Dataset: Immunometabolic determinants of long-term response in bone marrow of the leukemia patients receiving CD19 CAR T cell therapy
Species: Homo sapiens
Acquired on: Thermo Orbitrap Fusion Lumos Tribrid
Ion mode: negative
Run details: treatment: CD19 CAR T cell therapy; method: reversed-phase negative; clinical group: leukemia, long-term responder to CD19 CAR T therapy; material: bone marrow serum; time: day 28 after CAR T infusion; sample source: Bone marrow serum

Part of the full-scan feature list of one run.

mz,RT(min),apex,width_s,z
562.7271,0.04,1.0e6,3,1
708.6582,0.04,6.5e5,3,1
105.9359,0.04,5.6e5,7,-
145.9418,0.04,5.3e5,9,-
466.8170,0.04,4.7e5,4,-
484.7705,0.04,2.5e5,3,-
597.7218,0.04,2.3e5,6,-
561.7308,0.04,2.3e5,3,-
102.9336,0.04,2.2e5,33,-
192.9327,0.04,2.1e5,4,-
544.6906,0.04,2.0e5,4,-
316.8708,0.04,2.0e5,5,-
578.7224,0.04,1.8e5,4,-
654.6792,0.04,1.8e5,3,-
600.7197,0.04,1.7e5,6,-
598.7207,0.04,1.7e5,6,-
587.6928,0.04,1.6e5,3,-
602.7194,0.04,1.5e5,4,-
320.8865,0.05,5.0e5,10,-
414.8017,0.05,4.5e5,4,-
415.8008,0.05,3.7e5,4,-
472.7607,0.05,3.3e5,5,1
343.8703,0.05,2.8e5,13,-
560.7319,0.05,2.7e5,3,-
618.7647,0.05,2.5e5,4,-
706.6618,0.05,2.3e5,3,-
707.6614,0.05,2.1e5,3,-
270.8661,0.05,2.0e5,9,-
464.7984,0.05,2.0e5,8,-
594.6999,0.05,1.5e5,4,-
258.9158,0.06,5.0e5,12,-
318.8676,0.06,3.8e5,9,-
342.8713,0.06,3.4e5,10,-
408.8233,0.06,3.3e5,6,-
472.8338,0.06,3.0e5,8,-
348.8435,0.06,2.8e5,12,1
298.8352,0.06,1.9e5,6,-
207.9187,0.06,1.9e5,9,-
304.9091,0.06,1.8e5,8,-
324.8348,0.06,1.6e5,7,-
325.8333,0.06,1.5e5,8,-
412.8544,0.07,2.0e5,18,-
582.7147,0.08,1.6e5,8,-
406.8470,0.08,1.5e5,9,-
451.7914,0.09,2.9e5,8,-
667.7051,0.09,2.8e5,8,-
601.7178,0.09,2.4e5,9,-
362.7838,0.09,1.9e5,6,-
656.7155,0.09,1.9e5,8,-
452.7904,0.09,1.7e5,11,-
136.9098,0.09,7.2e5,13,-
521.7738,0.09,6.5e5,12,-
182.8967,0.09,3.6e5,13,-
180.8997,0.10,1.1e6,13,-
146.9235,0.10,3.3e5,46,-
466.7948,0.10,3.2e5,12,-
420.7901,0.10,2.6e5,12,-
494.7903,0.10,2.4e5,11,-
138.9069,0.10,2.4e5,13,-
385.8332,0.10,2.3e5,18,-
246.8639,0.10,1.5e5,19,-
607.7251,0.11,2.4e5,12,1
454.7892,0.11,2.0e5,10,-
294.8307,0.12,1.8e5,21,-
455.7871,0.13,3.3e5,16,-
132.8679,0.14,8.4e5,13,-
305.8609,0.15,4.0e5,18,-
192.9288,0.15,3.1e5,46,-
297.8274,0.15,2.6e5,19,-
136.8629,0.15,2.6e5,13,-
170.8710,0.15,2.3e5,14,-
346.8664,0.15,2.1e5,46,-
498.7841,0.16,9.3e5,17,1
134.8654,0.16,7.7e5,12,-
375.8434,0.16,4.7e5,21,-
290.8538,0.16,4.0e5,19,-
263.8660,0.16,2.2e5,17,-
496.7890,0.16,1.8e5,19,-
126.8810,0.16,1.8e5,14,-
161.0456,0.16,1.7e5,51,-
194.9244,0.16,1.5e5,46,-
461.7947,0.17,4.8e5,20,-
469.7814,0.17,3.5e5,31,-
407.7816,0.22,2.9e5,21,-
159.8939,0.22,1.9e5,51,-
156.8949,0.22,1.9e5,51,-
154.9743,0.22,1.8e5,45,-
274.8588,0.22,1.6e5,24,-
348.8608,0.22,1.6e5,43,-
188.8877,0.23,1.5e5,49,-
180.9735,0.27,5.5e5,45,-
178.9779,0.27,4.7e5,43,-
309.8567,0.27,4.2e5,42,-
162.8935,0.27,3.2e5,51,-
118.9269,0.27,3.1e5,11,-
197.9025,0.27,3.0e5,42,-
500.7837,0.27,2.7e5,34,1
163.9415,0.27,2.5e5,45,-
306.8594,0.27,1.8e5,23,-
370.7914,0.27,1.8e5,21,-
463.7942,0.27,1.5e5,41,-
199.8988,0.27,1.5e5,37,-
206.9727,0.28,5.7e5,41,-
160.8928,0.30,2.1e5,51,-
143.9356,0.30,1.6e5,46,-
151.0708,0.31,4.9e5,54,-
118.9268,0.31,3.2e5,3,-
236.9290,0.32,4.3e5,45,-
216.8537,0.36,2.7e5,39,-
205.9358,0.37,1.9e5,43,-
311.8521,0.37,1.5e5,43,-
233.9309,0.38,6.0e5,47,-
217.8656,0.38,4.4e5,39,-
342.8250,0.38,1.9e5,39,-
353.8559,0.38,1.8e5,39,-
209.9268,0.39,4.1e5,44,-
190.8885,0.39,2.2e5,49,-
506.7919,0.39,1.5e5,38,-
237.9304,0.40,1.7e5,44,-
261.8509,0.41,1.1e6,38,-
129.9364,0.41,8.4e5,32,-
215.8685,0.41,7.2e5,38,-
101.9411,0.41,6.3e5,43,1
114.9342,0.41,5.1e5,47,-
135.9021,0.41,4.8e5,41,-
285.9085,0.41,4.1e5,45,-
378.7785,0.41,3.3e5,35,-
119.9075,0.41,2.8e5,32,-
127.8703,0.41,1.8e5,38,-
432.7918,0.41,1.7e5,38,-
137.8991,0.41,1.6e5,40,-
278.8531,0.41,1.6e5,39,-
289.8648,0.41,1.5e5,39,-
173.9262,0.42,6.4e5,34,-
311.8336,0.42,1.8e5,39,-
420.8415,0.44,4.6e5,38,-
356.8306,0.44,3.2e5,37,-
287.8691,0.44,1.9e5,38,-
262.8512,0.44,1.5e5,36,-
350.8585,0.45,2.6e5,39,-
389.8644,0.46,1.8e5,38,-
152.1169,0.47,2.0e5,50,-
187.8889,0.47,1.5e5,50,-
257.9136,0.48,1.6e5,45,-
118.9269,0.52,3.5e5,33,-
144.9235,0.53,8.3e5,48,-
329.8386,0.53,2.0e5,36,-
163.8975,0.54,2.1e5,31,-
116.9329,0.57,1.6e5,12,-
157.8631,0.57,2.0e5,38,-
313.8688,0.61,1.8e5,38,-
383.8516,0.65,3.1e5,34,-
125.8732,0.65,2.5e5,38,-
154.9466,0.65,2.6e5,51,-
114.9517,0.67,6.4e5,52,-
224.8613,0.68,5.5e5,39,-
171.9412,0.68,1.8e5,50,-
170.9416,0.69,1.2e6,51,1
315.8640,0.69,1.0e6,41,1
196.9412,0.69,7.4e5,51,-
200.9332,0.69,5.4e5,50,-
142.9466,0.69,3.8e5,51,-
202.9133,0.69,2.8e5,39,-
116.9471,0.69,1.6e5,51,-
248.9188,0.70,4.4e5,40,-
205.8398,0.70,4.1e5,27,-
207.8368,0.70,3.9e5,28,-
199.9363,0.77,4.5e5,51,-
129.0558,0.77,1.9e5,52,-
172.9372,0.78,1.2e6,51,-
197.9403,0.78,6.9e5,51,-
134.8947,0.78,4.1e5,32,-
188.9077,0.78,3.0e5,37,-
278.8741,0.78,2.4e5,37,-
116.9325,0.78,1.5e5,7,-
230.9089,0.82,3.6e5,5,1
320.8866,0.82,2.9e5,5,-
166.9244,0.82,1.8e5,5,-
313.9180,0.82,1.6e5,5,-
130.9836,0.83,1.1e6,7,-
328.8944,0.83,1.1e6,5,1
164.9273,0.83,5.5e5,6,-
148.9498,0.83,3.5e5,6,-
278.9075,0.83,2.6e5,5,1
389.8866,0.83,2.5e5,5,1
322.8869,0.83,2.2e5,5,-
466.8344,0.83,2.2e5,5,1
429.8445,0.83,2.1e5,5,1
519.8444,0.83,1.9e5,4,1
150.9470,0.83,1.8e5,5,-
369.8609,0.83,1.7e5,5,-
132.9812,0.83,1.6e5,6,-
442.8751,0.84,3.5e5,4,1
121.0444,0.84,2.8e5,52,-
532.8748,0.84,2.2e5,4,-
218.9823,0.84,1.6e5,5,-
418.8946,0.85,9.2e5,4,1
402.9170,0.85,7.8e5,4,1
312.9170,0.85,7.0e5,5,-
246.8865,0.85,6.5e5,5,-
